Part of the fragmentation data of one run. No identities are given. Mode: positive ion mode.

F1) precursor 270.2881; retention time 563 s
'85.1034','96'; '87.0964','67'; '99.1175','100'; '140.0488','79'; '151.1074','71'; '210.1731','67'; '233.2277','92'

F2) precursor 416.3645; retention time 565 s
'80.9461','1'; '81.0679','1'; '95.0455','1'; '119.0847','2'; '122.0733','2'; '123.0792','2'; '123.1173','1'; '124.0865','1'; '135.0796','2'; '137.0599','1'; '145.0983','1'; '150.0675','10'; '151.0745','57'; '152.0788','5'; '153.0812','2'; '154.0895','1'; '163.1130','2'; '164.0780','2'; '165.0868','2'; '177.0905','4'; '178.0924','1'; '191.0822','1'; '191.1072','10'; '192.1172','1'; '205.1201','4'; '219.1398','1'; '257.9350','1'; '275.1737','1'; '368.3032','1'; '372.2516','1'; '373.3059','1'; '374.3235','2'; '397.3531','1'; '414.1766','1'; '414.2985','1'; '416.3653','100'

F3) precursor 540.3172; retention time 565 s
'134.0903','7'; '149.0941','8'; '174.1545','7'; '176.9955','7'; '192.1404','9'; '213.0105','9'; '255.0300','6'; '256.2706','7'; '263.0002','6'; '270.2749','6'; '273.0460','6'; '281.2974','11'; '282.2788','100'; '282.8469','8'; '283.2832','23'; '299.3083','17'; '300.2834','7'; '323.0548','6'; '334.9803','9'; '372.2959','7'; '412.3165','8'; '417.1959','7'; '431.3481','7'; '469.2917','8'; '478.3529','8'; '479.2869','6'; '481.2811','9'; '499.2716','7'; '509.3941','6'; '537.4473','8'; '537.5143','13'; '537.5573','18'; '537.6085','11'; '538.4111','16'; '538.5466','35'; '540.3101','9'

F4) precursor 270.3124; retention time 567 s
'85.0970','23'; '86.1061','100'; '125.0926','43'; '159.1561','29'; '196.9780','21'; '253.1818','21'; '268.2480','29'

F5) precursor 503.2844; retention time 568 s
'82.9443','5'; '116.0662','8'; '121.0856','5'; '162.9032','4'; '168.0789','4'; '203.1226','7'; '223.1378','6'; '233.1758','4'; '247.1741','5'; '313.2880','5'; '335.2129','4'; '351.2784','5'; '374.4255','4'; '396.7187','6'; '435.3397','8'; '437.1933','4'; '457.2214','4'; '457.2756','18'; '458.2833','10'; '460.9149','3'; '475.3048','5'; '475.7993','4'; '482.4030','4'; '501.2943','14'; '501.3351','17'; '501.3805','4'; '501.5107','4'; '503.2826','100'

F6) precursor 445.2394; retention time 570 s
'98.9826','3'; '107.9692','8'; '111.1152','7'; '123.1150','3'; '135.0799','5'; '149.0800','7'; '165.0907','4'; '166.0823','5'; '177.0704','4'; '181.1552','5'; '216.1221','6'; '264.2709','3'; '307.2003','4'; '324.9928','6'; '341.2059','4'; '354.2288','8'; '357.2773','4'; '357.3407','4'; '399.2284','8'; '401.3851','4'; '438.3805','4'; '443.2361','9'; '443.3060','42'; '443.3341','52'; '445.2408','100'

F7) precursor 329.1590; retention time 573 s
'83.0630','9'; '85.0976','7'; '90.9719','9'; '142.1220','10'; '147.1098','5'; '162.9062','5'; '189.0881','5'; '283.1719','5'; '312.3232','5'; '327.1457','12'; '329.1569','100'

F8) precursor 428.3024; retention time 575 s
'99.1163','35'; '111.1160','25'; '141.1584','24'; '162.0644','35'; '163.1133','40'; '165.0921','33'; '167.0674','51'; '173.0970','43'; '176.0866','33'; '178.9961','28'; '212.1674','27'; '217.1131','34'; '231.0708','29'; '241.1330','28'; '327.0912','27'; '363.1944','31'; '372.1642','33'; '401.3401','22'; '426.2191','24'; '426.2816','20'; '428.2996','100'

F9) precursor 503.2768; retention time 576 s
'171.0141','5'; '203.1290','5'; '288.9410','5'; '336.2217','4'; '353.2260','5'; '356.2390','6'; '358.2693','4'; '403.2098','6'; '411.3176','5'; '425.8481','4'; '436.3874','4'; '438.3091','8'; '443.3330','4'; '457.2327','7'; '457.2831','9'; '500.4023','5'; '501.3354','26'; '503.2837','100'

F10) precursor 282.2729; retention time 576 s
'84.0813','41'; '85.0266','36'; '86.0593','46'; '139.0748','54'; '164.1206','27'; '200.8592','47'; '201.9067','41'; '223.2369','56'; '240.2639','51'; '245.1267','59'; '259.8977','36'; '261.8925','100'; '280.0855','44'

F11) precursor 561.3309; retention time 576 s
'75.0425','3'; '87.0415','9'; '90.9745','6'; '124.0885','8'; '145.0836','9'; '197.0745','5'; '219.9089','5'; '226.9465','3'; '282.2839','22'; '310.3132','12'; '344.1462','3'; '374.7213','4'; '381.7309','4'; '391.9641','5'; '399.2322','7'; '404.9387','3'; '411.2662','4'; '420.4297','3'; '424.2724','3'; '479.3304','5'; '484.1733','3'; '515.2892','5'; '516.3192','4'; '528.4084','10'; '542.8320','3'; '548.7756','4'; '559.3882','100'; '559.4739','9'; '559.5105','23'; '561.3243','90'

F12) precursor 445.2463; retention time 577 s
'137.1274','16'; '140.0797','23'; '141.1592','12'; '172.1049','14'; '198.0977','21'; '205.1130','26'; '226.9529','13'; '341.1861','20'; '342.1604','13'; '391.8243','13'; '399.2478','62'; '399.4926','21'; '400.1933','18'; '400.2422','12'; '417.2140','22'; '429.3118','12'; '441.2346','15'; '442.3077','13'; '443.2153','13'; '443.2930','65'; '443.3302','100'

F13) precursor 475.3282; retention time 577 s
'98.9833','100'; '107.0839','4'; '124.9356','4'; '169.0432','4'; '175.1495','5'; '216.1746','4'; '227.1931','3'; '267.1708','7'; '307.1105','3'; '307.1936','6'; '313.2708','4'; '351.0105','6'; '359.2338','7'; '371.0734','5'; '395.8318','6'; '435.1598','5'; '435.3578','15'; '436.3484','4'; '439.2957','4'; '472.2695','4'; '472.3269','23'; '473.2812','12'; '473.3438','18'; '473.3843','6'; '475.3309','8'

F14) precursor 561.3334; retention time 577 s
'81.0306','3'; '101.0944','5'; '124.0870','14'; '125.0861','3'; '190.9001','4'; '191.8916','5'; '194.9828','3'; '198.1041','5'; '217.0766','5'; '242.2822','4'; '261.2203','4'; '277.1153','4'; '281.2917','10'; '282.2314','4'; '282.2802','5'; '288.8031','4'; '307.1888','4'; '309.3197','4'; '310.3150','9'; '311.3156','5'; '319.0802','3'; '321.0956','3'; '327.3386','10'; '424.3647','3'; '445.2146','5'; '500.4552','4'; '515.3354','13'; '516.3350','6'; '558.4236','7'; '558.8468','4'; '559.0703','5'; '559.2252','3'; '559.3829','100'; '559.5101','24'; '559.5833','4'; '559.8312','4'

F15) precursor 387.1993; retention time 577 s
'218.9171','3'; '220.9674','5'; '221.0011','4'; '222.2272','4'; '223.1409','5'; '223.7496','3'; '250.9980','3'; '340.3476','3'; '341.1940','5'; '342.1963','6'; '352.8010','5'; '355.0664','3'; '367.2044','3'; '367.3399','3'; '371.2267','6'; '384.3971','6'; '385.1596','3'; '385.2569','16'; '385.3004','4'; '387.1998','100'

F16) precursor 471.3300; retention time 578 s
'98.9849','14'; '133.9772','6'; '137.0956','9'; '149.8539','5'; '170.1564','8'; '215.1804','7'; '221.0452','7'; '243.2137','8'; '313.2822','6'; '410.1225','6'; '424.3794','6'; '428.0763','6'; '441.4136','6'; '468.3665','8'; '468.4200','5'; '468.4913','4'; '469.1828','6'; '469.2374','6'; '469.2911','5'; '469.3269','5'; '469.4215','13'; '471.3274','100'

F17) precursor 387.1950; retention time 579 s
'107.0838','12'; '149.0753','17'; '149.1004','28'; '151.1450','22'; '201.1604','17'; '205.1561','16'; '213.1565','29'; '221.0368','12'; '221.1513','17'; '284.2742','21'; '340.3524','14'; '370.2818','21'; '385.2577','100'

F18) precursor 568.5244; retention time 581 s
'76.0377','6'; '95.0838','6'; '139.1095','8'; '157.1203','6'; '159.0054','8'; '163.1487','5'; '165.1522','6'; '181.9533','5'; '189.1028','6'; '227.1648','6'; '233.1738','6'; '238.9424','6'; '264.2709','8'; '270.2820','17'; '281.2980','7'; '282.2803','100'; '283.2804','11'; '284.2881','10'; '298.2844','6'; '300.2540','5'; '300.2906','13'; '308.3054','5'; '309.3297','13'; '310.3129','23'; '311.3143','20'; '326.1847','5'; '326.2658','49'; '327.2704','9'; '344.2827','16'; '346.2845','5'; '404.9680','5'; '550.5449','13'; '552.5221','17'; '565.4437','9'; '565.5668','22'; '566.5724','14'

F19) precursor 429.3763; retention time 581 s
'80.9444','4'; '90.9739','5'; '122.0705','9'; '135.1215','4'; '151.0694','6'; '160.9119','6'; '165.0911','38'; '166.0920','5'; '167.0663','5'; '189.1327','8'; '191.1090','5'; '193.2020','9'; '203.1455','7'; '206.1355','4'; '219.1214','4'; '301.2954','4'; '311.2985','6'; '317.2462','9'; '333.0713','5'; '371.2285','4'; '411.3602','5'; '415.2180','4'; '415.2452','4'; '427.1563','5'; '427.2264','4'; '427.3027','100'; '429.3716','29'

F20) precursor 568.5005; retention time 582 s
'76.0372','11'; '100.0361','4'; '123.1189','3'; '138.0658','4'; '151.1502','4'; '233.2241','10'; '251.2371','5'; '264.2670','3'; '269.2369','4'; '269.9090','4'; '280.2620','5'; '282.2796','100'; '283.2899','10'; '285.2820','4'; '298.2678','4'; '299.3050','5'; '300.3014','11'; '301.2907','7'; '309.3258','11'; '310.3129','34'; '311.3084','15'; '320.3323','4'; '326.2668','42'; '327.2765','12'; '327.3436','5'; '344.2803','15'; '345.2888','8'; '357.2610','3'; '550.5199','19'; '551.5273','8'; '565.4366','16'; '565.5642','31'; '566.0919','5'; '566.3985','6'; '566.4395','5'; '566.5695','30'

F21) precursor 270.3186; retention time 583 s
'113.0581','6'; '175.1113','5'; '190.0928','5'; '268.2659','4'; '270.3149','100'

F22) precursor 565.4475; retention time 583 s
'95.0854','11'; '99.0757','11'; '121.0986','10'; '135.1186','10'; '149.1310','11'; '151.0058','9'; '170.1132','10'; '181.9483','10'; '183.1162','11'; '200.1213','10'; '224.1146','11'; '251.2316','10'; '252.2461','10'; '256.0600','12'; '262.2557','10'; '281.2928','25'; '282.2798','100'; '283.2798','28'; '284.3010','24'; '300.2862','13'; '310.3100','51'; '311.3134','26'; '320.0233','10'; '326.2736','32'; '327.2727','14'; '327.3366','19'; '328.3380','10'; '344.2724','21'; '495.2964','9'; '527.5452','9'; '539.9881','10'; '550.5012','15'; '562.3325','38'; '562.5376','10'; '563.3454','21'; '565.4539','37'

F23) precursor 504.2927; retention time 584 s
'75.0417','17'; '116.0690','17'; '168.0415','10'; '178.9982','16'; '226.2202','15'; '243.2917','25'; '256.3160','18'; '274.2171','23'; '282.2763','10'; '311.2931','17'; '336.2676','15'; '341.2393','12'; '363.0949','10'; '365.0318','12'; '385.3152','18'; '399.2392','17'; '407.1752','10'; '415.2478','20'; '437.1985','15'; '445.2003','15'; '456.0945','23'; '457.2713','56'; '460.2856','21'; '477.3879','12'; '483.9922','12'; '498.8875','10'; '501.3643','39'; '501.5050','12'; '502.3817','17'; '504.2946','100'

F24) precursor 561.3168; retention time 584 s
'84.0385','3'; '95.0870','3'; '125.0670','4'; '126.0635','3'; '226.0682','4'; '226.9601','4'; '227.0848','4'; '227.1204','4'; '232.1584','3'; '282.2726','5'; '284.2997','3'; '297.1438','3'; '309.3277','6'; '310.3156','10'; '311.3069','4'; '331.2648','4'; '389.6552','5'; '395.0826','4'; '421.2152','3'; '425.3295','2'; '462.2899','3'; '470.3156','4'; '513.4237','3'; '515.3204','7'; '516.3268','3'; '533.3281','4'; '539.3922','3'; '543.2932','3'; '544.7021','3'; '558.5671','4'; '558.8117','3'; '559.0029','3'; '559.3793','77'; '559.5066','10'; '561.3226','100'

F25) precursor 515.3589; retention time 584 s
'84.0414','5'; '133.0912','4'; '161.1318','4'; '180.8780','5'; '181.9597','8'; '203.0639','4'; '290.8300','5'; '308.9456','6'; '352.2983','7'; '362.1518','5'; '385.2457','10'; '442.1497','6'; '450.9642','4'; '453.2249','8'; '471.0086','5'; '512.5239','10'; '513.3442','4'; '513.3763','11'; '513.5142','5'; '515.3551','100'

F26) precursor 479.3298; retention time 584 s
'97.1004','7'; '98.9821','60'; '124.9366','20'; '133.0851','7'; '135.1133','7'; '214.2086','7'; '226.2174','7'; '240.1264','8'; '242.2949','7'; '249.1308','6'; '256.2840','6'; '262.1363','5'; '282.2771','5'; '285.8152','7'; '321.2531','5'; '330.1196','5'; '353.2269','9'; '359.1604','8'; '374.8116','8'; '376.1093','6'; '385.3040','5'; '421.1776','11'; '422.2087','7'; '435.3613','8'; '440.9564','4'; '463.4659','5'; '477.2517','7'; '477.4168','4'; '479.3236','100'

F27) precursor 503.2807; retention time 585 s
'87.0543','8'; '145.1270','6'; '148.0396','7'; '151.0728','5'; '158.0771','5'; '167.9336','9'; '172.0990','7'; '172.8859','5'; '198.1422','5'; '233.2292','3'; '411.2682','6'; '428.2305','5'; '432.3606','3'; '457.2780','13'; '458.2815','7'; '459.2929','6'; '461.0328','4'; '475.3039','8'; '485.3965','5'; '487.2715','4'; '501.2963','4'; '501.3584','15'; '503.2810','100'

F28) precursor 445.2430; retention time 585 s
'89.0580','6'; '90.9772','6'; '109.1024','7'; '140.0668','3'; '179.0648','4'; '193.0806','4'; '198.1184','5'; '199.0718','5'; '218.0464','3'; '275.8761','9'; '276.9981','7'; '282.8165','4'; '353.2338','4'; '385.1244','4'; '397.2385','4'; '399.2410','7'; '400.2453','3'; '401.2861','7'; '417.2487','3'; '431.2698','3'; '443.1934','4'; '443.3029','27'; '443.3335','33'; '443.7075','3'; '445.2397','100'

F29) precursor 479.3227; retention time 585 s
'87.0445','5'; '98.9827','100'; '124.9369','20'; '127.0506','6'; '187.0389','6'; '207.0334','9'; '239.2377','7'; '251.0428','6'; '258.8675','10'; '268.1694','6'; '311.1355','9'; '320.8576','6'; '350.3603','9'; '407.8087','4'; '435.3617','18'; '436.3418','6'; '437.3592','6'; '440.9576','7'; '476.4604','4'; '477.3095','8'; '477.7925','5'; '479.3217','89'

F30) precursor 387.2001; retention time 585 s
'104.9939','5'; '145.0927','4'; '160.0838','3'; '184.8896','7'; '217.0796','5'; '218.9232','6'; '227.0861','4'; '283.2588','6'; '284.1519','5'; '324.3192','5'; '339.2130','4'; '341.2009','18'; '342.7664','4'; '357.1840','4'; '385.2213','8'; '385.2585','18'; '385.2920','12'; '387.1948','100'

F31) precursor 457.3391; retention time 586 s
'80.9457','7'; '90.9752','4'; '99.0398','5'; '119.0832','4'; '149.0573','5'; '158.9643','4'; '168.0884','4'; '174.0481','5'; '175.1461','6'; '187.0369','3'; '190.8904','5'; '231.1439','4'; '286.9853','3'; '352.9727','4'; '375.3958','3'; '399.1499','4'; '411.2666','5'; '414.3743','7'; '415.2235','5'; '432.1631','5'; '453.3370','5'; '454.3511','5'; '454.5415','3'; '455.2010','6'; '455.3333','5'; '457.3400','100'

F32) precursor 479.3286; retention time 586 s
'82.9439','5'; '87.0390','7'; '98.9822','49'; '99.0757','5'; '218.0792','5'; '226.2233','6'; '226.9534','6'; '256.7555','5'; '267.1731','25'; '268.1741','7'; '311.1259','7'; '315.1909','4'; '332.7849','4'; '343.2265','5'; '362.9241','7'; '404.4129','7'; '418.3050','7'; '435.9531','4'; '438.9391','5'; '479.3232','100'

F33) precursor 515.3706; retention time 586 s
'80.9487','51'; '80.9752','47'; '84.0428','47'; '89.0571','67'; '116.0726','36'; '165.0885','44'; '174.9441','49'; '185.1017','64'; '190.9017','82'; '267.1857','42'; '270.3237','56'; '279.0935','51'; '283.2644','44'; '290.8301','62'; '319.2227','44'; '368.3768','44'; '375.1096','56'; '467.3712','36'; '472.3717','36'; '473.2753','60'; '474.1982','42'; '474.9753','67'; '512.5062','93'; '513.3517','58'; '513.3878','42'; '513.5226','100'

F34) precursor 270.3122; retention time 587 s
'97.0988','50'; '109.1015','60'; '118.0752','50'; '227.2624','68'; '230.1337','53'; '230.1488','70'; '236.2378','55'; '268.2690','100'; '268.3375','50'

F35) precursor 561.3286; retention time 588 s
'80.9451','5'; '84.0432','3'; '90.9782','3'; '98.9778','3'; '135.1137','3'; '158.9818','3'; '225.0886','3'; '282.2801','4'; '283.2615','2'; '283.2966','2'; '299.3074','5'; '310.3146','4'; '310.3369','4'; '313.3004','2'; '327.3344','7'; '328.8323','3'; '343.2033','2'; '367.2982','3'; '393.2112','2'; '394.2948','3'; '411.2740','2'; '457.2435','2'; '515.3172','3'; '516.3262','5'; '529.8557','4'; '536.8509','2'; '542.5750','3'; '544.4907','2'; '558.3152','3'; '559.1313','3'; '559.1752','4'; '559.3796','100'; '559.4379','7'; '559.5173','23'; '559.8143','4'; '561.3215','99'

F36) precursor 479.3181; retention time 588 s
'98.9827','100'; '124.9367','34'; '151.9415','17'; '173.1338','22'; '202.1750','22'; '225.2261','19'; '239.1428','19'; '267.1695','33'; '292.1996','12'; '311.1348','20'; '312.1492','24'; '365.1678','12'; '413.2216','17'; '419.2515','16'; '421.1826','15'; '421.3597','23'; '425.7318','16'; '431.3572','23'; '432.3628','27'; '455.9638','13'; '477.4225','25'

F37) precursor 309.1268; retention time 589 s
'80.9411','51'; '97.0993','100'; '123.0823','73'; '140.0630','65'; '140.9088','76'; '209.1477','76'; '235.1617','54'; '270.3171','65'; '307.1599','62'

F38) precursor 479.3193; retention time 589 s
'90.0619','5'; '98.9833','47'; '222.9714','7'; '267.1767','13'; '277.0791','8'; '284.2705','5'; '285.8099','7'; '311.1376','16'; '312.1380','6'; '364.1732','6'; '373.2455','4'; '406.8423','5'; '419.2375','6'; '435.2570','6'; '435.3584','11'; '436.3721','12'; '463.8180','8'; '476.3761','5'; '476.4188','6'; '477.3231','4'; '477.4258','7'; '479.3227','100'

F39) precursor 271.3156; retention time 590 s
'85.0977','30'; '113.1317','14'; '214.0860','11'; '254.2591','14'; '267.2641','12'; '269.2351','18'; '271.3174','100'

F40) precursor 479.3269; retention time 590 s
'98.9840','34'; '115.0762','7'; '124.9376','3'; '133.0975','5'; '155.0700','5'; '190.9535','7'; '219.1377','6'; '221.1369','4'; '227.2107','7'; '228.2056','4'; '246.2326','7'; '250.8212','7'; '260.0646','4'; '265.0919','6'; '267.1685','5'; '283.2771','5'; '284.8078','4'; '311.1335','4'; '312.1406','4'; '355.2822','5'; '357.2390','6'; '373.1054','5'; '411.2426','4'; '421.2394','5'; '431.3580','8'; '432.3547','6'; '435.3718','4'; '436.3661','4'; '436.9743','5'; '443.3186','4'; '461.9789','7'; '465.3099','4'; '477.3640','7'; '479.3207','100'

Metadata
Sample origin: Homo sapiens
Instrument: maXis
Study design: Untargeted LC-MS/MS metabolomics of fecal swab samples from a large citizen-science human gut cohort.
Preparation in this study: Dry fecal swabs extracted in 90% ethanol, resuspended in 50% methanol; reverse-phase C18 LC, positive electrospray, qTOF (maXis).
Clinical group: unhealthy (not otherwise specified)
Material: feces
Extract: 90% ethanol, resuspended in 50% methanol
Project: AmericanGut3K dataset
Keywords: Fecal
